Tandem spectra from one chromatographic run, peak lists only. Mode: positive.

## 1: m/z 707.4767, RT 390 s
128.955 = 73
144.958 = 71
194.078 = 93
247.138 = 82
252.970 = 79
285.099 = 71
383.378 = 75
385.161 = 71
437.241 = 79
525.289 = 71
566.086 = 77
569.999 = 71
579.155 = 96
585.890 = 100

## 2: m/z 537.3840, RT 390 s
104.993 = 41
114.951 = 43
116.914 = 39
135.111 = 45
162.974 = 53
216.982 = 100
218.983 = 62
225.141 = 58
234.995 = 55
253.006 = 65
275.866 = 43
385.176 = 89
403.185 = 95
456.855 = 41

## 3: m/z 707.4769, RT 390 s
216.985 = 80
220.991 = 76
255.916 = 87
292.279 = 80
293.935 = 78
297.234 = 85
363.134 = 100
394.368 = 87
398.970 = 76
490.746 = 81
507.738 = 78
525.262 = 78
670.297 = 78
680.394 = 96

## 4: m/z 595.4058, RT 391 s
97.103 = 75
126.954 = 76
132.088 = 72
207.209 = 66
240.145 = 72
309.202 = 100
310.197 = 65
332.111 = 74
369.144 = 78
385.169 = 63
386.166 = 62
386.866 = 66
436.288 = 74
480.291 = 69

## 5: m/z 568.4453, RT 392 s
96.039 = 6
102.091 = 25
123.114 = 18
128.106 = 8
311.293 = 52
312.294 = 14
313.293 = 10
328.315 = 6
368.352 = 100
369.351 = 25
370.352 = 7
394.365 = 6
553.461 = 5
568.450 = 10

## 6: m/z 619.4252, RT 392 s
46.979 = 47
168.941 = 50
169.028 = 47
227.906 = 47
240.958 = 79
241.990 = 62
242.955 = 100
384.825 = 47
385.186 = 57
409.145 = 59
411.146 = 65
537.388 = 58
577.331 = 75
579.342 = 52

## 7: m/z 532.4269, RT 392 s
105.005 = 21
111.116 = 21
115.022 = 25
119.017 = 22
126.953 = 40
143.014 = 100
195.063 = 21
216.987 = 48
227.948 = 21
234.997 = 21
349.817 = 29
381.222 = 21
385.164 = 62
392.792 = 21

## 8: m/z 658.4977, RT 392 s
144.960 = 51
148.119 = 48
151.072 = 46
161.944 = 49
175.093 = 63
180.946 = 54
190.976 = 52
216.983 = 100
370.139 = 48
549.992 = 54
583.406 = 45
616.373 = 51
617.376 = 74
630.231 = 77

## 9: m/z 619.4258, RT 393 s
84.894 = 18
168.935 = 32
216.986 = 29
233.003 = 19
240.957 = 100
242.957 = 38
409.155 = 39
411.145 = 29
437.227 = 27
511.238 = 20
537.391 = 21
538.435 = 29
577.336 = 20
600.535 = 20

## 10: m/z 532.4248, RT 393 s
104.998 = 26
143.018 = 100
150.864 = 28
175.006 = 27
199.014 = 26
216.981 = 80
217.983 = 35
218.201 = 25
264.158 = 29
385.172 = 73
403.178 = 41
404.035 = 29
473.905 = 26
482.960 = 32

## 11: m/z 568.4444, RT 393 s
95.085 = 26
102.092 = 44
123.116 = 67
128.104 = 54
177.117 = 59
226.954 = 29
311.294 = 77
312.292 = 32
368.257 = 33
368.347 = 100
369.348 = 53
394.377 = 48
447.198 = 28
450.432 = 27

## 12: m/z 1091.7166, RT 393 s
178.145 = 7
222.954 = 13
240.959 = 27
241.965 = 10
242.956 = 21
409.147 = 40
410.149 = 13
411.141 = 17
419.777 = 10
577.332 = 100
578.326 = 47
579.331 = 62
580.331 = 20
581.317 = 10

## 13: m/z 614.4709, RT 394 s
133.089 = 100
145.963 = 66
168.936 = 61
177.108 = 62
182.946 = 66
216.981 = 86
234.993 = 86
264.039 = 61
339.893 = 56
368.362 = 60
370.200 = 60
385.165 = 100
425.222 = 66
577.321 = 98

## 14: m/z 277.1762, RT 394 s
86.995 = 31
106.065 = 37
111.989 = 51
120.090 = 48
121.032 = 35
126.949 = 45
130.067 = 49
149.019 = 100
149.118 = 53
150.026 = 40
162.136 = 34
193.084 = 33
198.969 = 44
216.101 = 51

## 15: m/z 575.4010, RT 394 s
168.938 = 83
240.958 = 87
242.958 = 100
260.985 = 45
333.077 = 51
375.207 = 45
393.199 = 72
393.209 = 46
393.219 = 52
405.196 = 51
411.071 = 54
515.961 = 46
548.621 = 46
573.326 = 55

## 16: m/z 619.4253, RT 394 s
90.035 = 39
188.922 = 36
216.985 = 45
217.012 = 39
218.982 = 43
240.962 = 73
242.957 = 84
279.196 = 36
385.161 = 36
403.180 = 51
409.160 = 60
476.243 = 36
537.394 = 50
577.331 = 100

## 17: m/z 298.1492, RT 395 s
97.038 = 48
119.087 = 46
123.073 = 81
126.952 = 58
134.056 = 47
135.078 = 50
136.049 = 91
144.962 = 84
163.111 = 75
170.061 = 48
184.113 = 75
197.095 = 82
242.094 = 100
296.246 = 58

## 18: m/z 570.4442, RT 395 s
94.967 = 55
102.095 = 65
133.082 = 100
177.111 = 60
202.106 = 48
225.153 = 55
238.034 = 48
243.176 = 56
309.204 = 51
342.835 = 49
363.275 = 84
368.350 = 49
394.360 = 52
403.168 = 60

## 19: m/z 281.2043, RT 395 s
101.025 = 56
143.092 = 40
146.968 = 41
149.026 = 100
156.886 = 60
158.097 = 39
171.105 = 48
213.167 = 53
222.129 = 41
223.112 = 38
227.095 = 44
238.160 = 37
241.111 = 47
268.201 = 39

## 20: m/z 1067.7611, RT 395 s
135.118 = 19
263.201 = 46
288.927 = 19
313.182 = 31
439.905 = 19
470.259 = 25
511.319 = 23
537.393 = 34
543.356 = 22
551.412 = 28
553.377 = 100
554.387 = 59
556.370 = 20
633.413 = 20

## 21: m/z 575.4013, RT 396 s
115.023 = 7
197.126 = 9
225.147 = 7
240.955 = 16
242.966 = 10
301.138 = 7
315.176 = 7
367.975 = 7
369.201 = 7
393.213 = 7
409.145 = 8
467.350 = 7
513.333 = 7
575.409 = 100

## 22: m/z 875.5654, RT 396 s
133.062 = 11
189.128 = 15
335.394 = 6
361.173 = 100
361.270 = 8
362.178 = 14
363.190 = 6
371.346 = 7
403.180 = 6
521.196 = 6
537.395 = 67
538.394 = 30
539.395 = 19
838.621 = 6

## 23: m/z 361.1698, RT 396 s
57.993 = 28
88.079 = 24
90.099 = 35
105.070 = 27
106.081 = 33
107.075 = 45
121.060 = 32
133.063 = 100
188.069 = 25
189.126 = 27
234.991 = 25
245.164 = 29
257.134 = 27
271.189 = 26

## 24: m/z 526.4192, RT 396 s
160.912 = 83
162.012 = 72
183.994 = 91
187.050 = 83
215.189 = 100
218.998 = 74
258.912 = 94
269.229 = 77
326.041 = 81
384.810 = 74
390.193 = 79
483.353 = 81
504.040 = 75
509.421 = 79

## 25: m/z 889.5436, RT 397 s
225.042 = 10
313.175 = 10
325.316 = 9
375.231 = 9
385.173 = 10
403.171 = 12
440.084 = 10
484.930 = 10
537.390 = 100
538.395 = 25
539.397 = 13
553.395 = 11
581.254 = 10
669.329 = 10

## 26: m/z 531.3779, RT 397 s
100.905 = 4
105.000 = 10
111.125 = 4
115.024 = 8
121.894 = 5
143.017 = 12
161.028 = 8
179.127 = 4
216.989 = 5
234.993 = 6
385.170 = 13
403.181 = 7
529.420 = 4
531.383 = 100

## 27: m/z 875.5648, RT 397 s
163.073 = 8
166.129 = 9
208.089 = 9
241.937 = 8
255.983 = 9
266.798 = 8
288.064 = 8
316.173 = 8
361.177 = 64
362.177 = 12
385.178 = 11
537.390 = 100
538.400 = 30
539.391 = 14

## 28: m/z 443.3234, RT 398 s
52.068 = 67
120.922 = 65
126.953 = 77
145.123 = 96
197.039 = 71
245.791 = 75
246.081 = 62
261.127 = 100
268.980 = 98
270.036 = 73
316.201 = 100
335.026 = 85
385.012 = 71
385.176 = 79

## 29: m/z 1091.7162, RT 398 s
224.943 = 7
239.239 = 7
240.956 = 26
241.957 = 9
242.956 = 8
409.146 = 37
410.153 = 11
411.147 = 18
413.137 = 8
537.393 = 8
577.332 = 100
578.332 = 35
579.329 = 42
580.330 = 14

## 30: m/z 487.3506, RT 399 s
95.090 = 77
119.089 = 66
140.889 = 64
158.082 = 65
185.073 = 62
202.001 = 61
273.333 = 69
305.154 = 99
312.197 = 78
316.835 = 61
324.164 = 64
369.836 = 59
414.370 = 62
459.270 = 100

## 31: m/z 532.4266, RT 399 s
97.954 = 49
105.001 = 100
143.016 = 97
144.015 = 51
160.080 = 38
162.979 = 59
216.983 = 42
234.991 = 95
253.010 = 63
256.174 = 39
385.165 = 76
386.166 = 52
395.017 = 44
403.184 = 71

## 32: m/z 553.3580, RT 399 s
78.040 = 79
99.084 = 75
129.127 = 72
149.133 = 96
159.117 = 77
197.039 = 75
205.123 = 82
216.133 = 100
301.148 = 86
309.131 = 79
329.107 = 95
442.245 = 81
487.356 = 84
551.422 = 77

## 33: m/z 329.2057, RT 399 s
116.934 = 56
118.922 = 54
134.941 = 100
154.984 = 53
159.019 = 50
161.012 = 50
162.932 = 58
162.961 = 47
170.148 = 45
180.947 = 70
182.942 = 70
223.108 = 45
228.992 = 47
240.271 = 47

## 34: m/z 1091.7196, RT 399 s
217.789 = 8
240.958 = 25
242.955 = 10
409.147 = 45
410.147 = 15
411.142 = 16
532.406 = 8
537.393 = 10
577.331 = 100
578.334 = 41
579.327 = 62
580.336 = 19
582.317 = 7
615.355 = 7

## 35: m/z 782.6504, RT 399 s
161.024 = 22
184.897 = 18
251.159 = 18
493.360 = 18
526.307 = 18
526.906 = 20
527.906 = 18
537.386 = 100
538.402 = 27
539.379 = 18
681.323 = 18
715.410 = 19
717.385 = 18
718.523 = 19

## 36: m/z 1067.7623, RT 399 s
143.025 = 20
263.195 = 28
275.136 = 19
285.180 = 19
313.172 = 19
440.760 = 21
518.808 = 25
519.094 = 19
537.390 = 49
538.406 = 39
551.405 = 44
553.378 = 100
554.358 = 53
555.383 = 32

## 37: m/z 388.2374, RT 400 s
114.848 = 34
122.103 = 32
134.095 = 42
138.089 = 38
148.112 = 63
149.026 = 37
149.095 = 61
167.106 = 49
176.109 = 93
194.117 = 34
216.105 = 36
217.111 = 38
228.950 = 34
276.119 = 100

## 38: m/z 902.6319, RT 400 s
121.102 = 4
176.111 = 3
194.115 = 3
276.119 = 7
388.245 = 100
389.248 = 23
390.257 = 3
537.395 = 30
538.399 = 9

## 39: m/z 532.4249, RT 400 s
103.016 = 25
105.001 = 47
105.076 = 24
115.020 = 38
143.016 = 100
144.019 = 23
172.116 = 21
177.034 = 21
180.982 = 29
216.984 = 30
217.989 = 21
234.993 = 50
385.168 = 63
403.195 = 31

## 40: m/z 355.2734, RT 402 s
98.126 = 65
99.045 = 87
123.110 = 76
125.077 = 90
133.063 = 60
173.087 = 100
189.037 = 44
260.079 = 47
277.207 = 34
284.297 = 66
293.236 = 58
295.199 = 56
301.169 = 69
312.218 = 68

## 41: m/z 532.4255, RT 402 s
104.999 = 59
106.994 = 29
115.024 = 37
143.017 = 91
145.010 = 32
151.838 = 29
155.078 = 28
216.984 = 100
234.989 = 39
326.128 = 30
329.237 = 29
385.174 = 74
403.178 = 57
404.203 = 30

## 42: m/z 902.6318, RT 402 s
99.074 = 15
194.111 = 15
388.244 = 100
388.280 = 28
389.245 = 23
390.260 = 15
391.327 = 13
536.852 = 13
537.394 = 51
538.394 = 25
617.367 = 13
620.342 = 18
899.623 = 18
902.637 = 13

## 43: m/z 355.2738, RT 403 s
82.932 = 19
105.070 = 21
119.082 = 19
123.106 = 17
150.017 = 24
190.897 = 8
204.957 = 11
216.989 = 20
219.889 = 16
227.038 = 13
240.142 = 16
307.338 = 5
353.310 = 17
355.279 = 100

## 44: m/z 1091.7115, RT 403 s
232.875 = 5
240.958 = 21
241.960 = 9
242.958 = 13
291.059 = 5
320.310 = 5
409.145 = 21
410.153 = 11
411.145 = 29
537.391 = 6
577.332 = 100
578.338 = 34
579.333 = 69
580.339 = 20

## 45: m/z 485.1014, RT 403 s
121.089 = 100
133.087 = 77
137.949 = 95
209.020 = 80
217.860 = 86
224.995 = 75
226.038 = 84
227.039 = 96
229.115 = 80
263.273 = 75
280.814 = 75
329.324 = 77
369.217 = 79
482.405 = 84

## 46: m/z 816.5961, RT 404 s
174.004 = 7
177.143 = 6
190.966 = 7
216.112 = 8
252.875 = 6
301.139 = 13
302.140 = 7
305.175 = 7
307.171 = 6
333.905 = 6
431.980 = 6
537.390 = 100
538.394 = 19
539.398 = 23

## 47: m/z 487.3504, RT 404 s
109.103 = 90
177.997 = 80
194.092 = 78
235.070 = 73
300.869 = 86
301.152 = 90
315.236 = 86
328.854 = 86
345.379 = 73
354.193 = 73
384.896 = 82
393.171 = 100
399.201 = 78
444.861 = 78

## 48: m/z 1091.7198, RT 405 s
143.016 = 6
240.957 = 19
241.957 = 9
242.955 = 9
409.145 = 26
409.201 = 6
411.147 = 13
456.060 = 5
537.378 = 12
577.333 = 100
578.336 = 32
579.326 = 54
580.336 = 24
581.343 = 5

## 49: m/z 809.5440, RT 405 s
115.019 = 31
161.023 = 31
219.095 = 39
219.166 = 27
226.960 = 44
430.273 = 38
445.075 = 39
472.973 = 38
508.052 = 29
537.394 = 100
538.393 = 65
637.337 = 28
768.572 = 40
771.455 = 28

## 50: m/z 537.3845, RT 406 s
119.084 = 35
144.961 = 73
160.115 = 31
162.971 = 36
191.946 = 30
216.984 = 88
217.993 = 40
234.994 = 41
253.021 = 28
347.190 = 29
369.199 = 100
385.174 = 94
386.181 = 29
527.339 = 29

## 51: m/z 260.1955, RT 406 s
148.104 = 6
188.103 = 10
200.187 = 5
214.125 = 5
215.141 = 9
217.152 = 5
228.136 = 7
229.141 = 17
230.154 = 16
230.222 = 5
244.169 = 100
245.176 = 51
246.182 = 17
258.185 = 8

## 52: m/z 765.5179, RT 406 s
122.024 = 56
226.181 = 38
242.954 = 39
271.005 = 37
384.061 = 50
404.175 = 43
405.333 = 53
506.699 = 42
535.157 = 38
537.407 = 84
538.403 = 100
710.049 = 43
727.466 = 61
732.913 = 49

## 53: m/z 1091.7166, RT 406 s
168.938 = 9
240.958 = 28
242.957 = 17
409.141 = 28
410.152 = 8
411.142 = 27
547.372 = 6
577.333 = 100
578.339 = 37
579.329 = 45
580.336 = 15
581.327 = 10
581.361 = 7
634.431 = 6

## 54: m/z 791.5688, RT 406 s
273.185 = 22
275.242 = 20
334.113 = 19
366.197 = 29
367.132 = 22
367.189 = 33
385.160 = 52
450.798 = 29
534.383 = 100
534.882 = 37
535.397 = 43
537.393 = 39
538.404 = 20
731.379 = 33

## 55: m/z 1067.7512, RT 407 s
115.021 = 30
170.972 = 30
187.887 = 34
265.960 = 36
376.933 = 29
404.155 = 34
487.028 = 40
537.392 = 94
538.400 = 29
543.375 = 44
551.417 = 51
553.367 = 100
554.362 = 81
555.366 = 65

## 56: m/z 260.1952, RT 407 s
143.869 = 7
165.907 = 7
174.114 = 6
188.103 = 7
203.133 = 8
211.248 = 7
228.139 = 8
229.146 = 11
230.155 = 24
244.168 = 91
245.031 = 7
245.176 = 54
246.180 = 14
260.199 = 100

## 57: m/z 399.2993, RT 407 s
105.066 = 74
109.101 = 81
149.128 = 70
164.104 = 82
180.948 = 70
185.098 = 91
188.146 = 100
212.134 = 81
219.019 = 95
226.155 = 75
289.126 = 89
381.323 = 74
384.225 = 79
384.357 = 75

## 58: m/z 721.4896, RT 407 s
151.108 = 76
159.012 = 80
210.118 = 85
274.889 = 93
320.345 = 100
333.269 = 82
418.155 = 84
449.255 = 76
537.394 = 96
569.135 = 96
592.785 = 85
620.293 = 75
671.535 = 76
685.463 = 75

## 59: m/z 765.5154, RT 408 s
142.129 = 100
178.941 = 82
182.943 = 84
232.967 = 76
234.992 = 78
249.107 = 82
250.120 = 92
256.264 = 96
355.296 = 98
424.894 = 75
485.106 = 76
487.190 = 84
537.387 = 76
538.468 = 76

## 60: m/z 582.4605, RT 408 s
46.012 = 6
95.086 = 9
102.091 = 51
115.035 = 12
123.116 = 29
128.099 = 10
183.946 = 6
201.009 = 8
311.294 = 100
312.296 = 32
368.352 = 72
369.354 = 30
411.145 = 6
582.467 = 8

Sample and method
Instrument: maXis
Extract: methanol
Run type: standard
Dose: 10 µM
Study: NIH Pharmacologically Active Library
Accession: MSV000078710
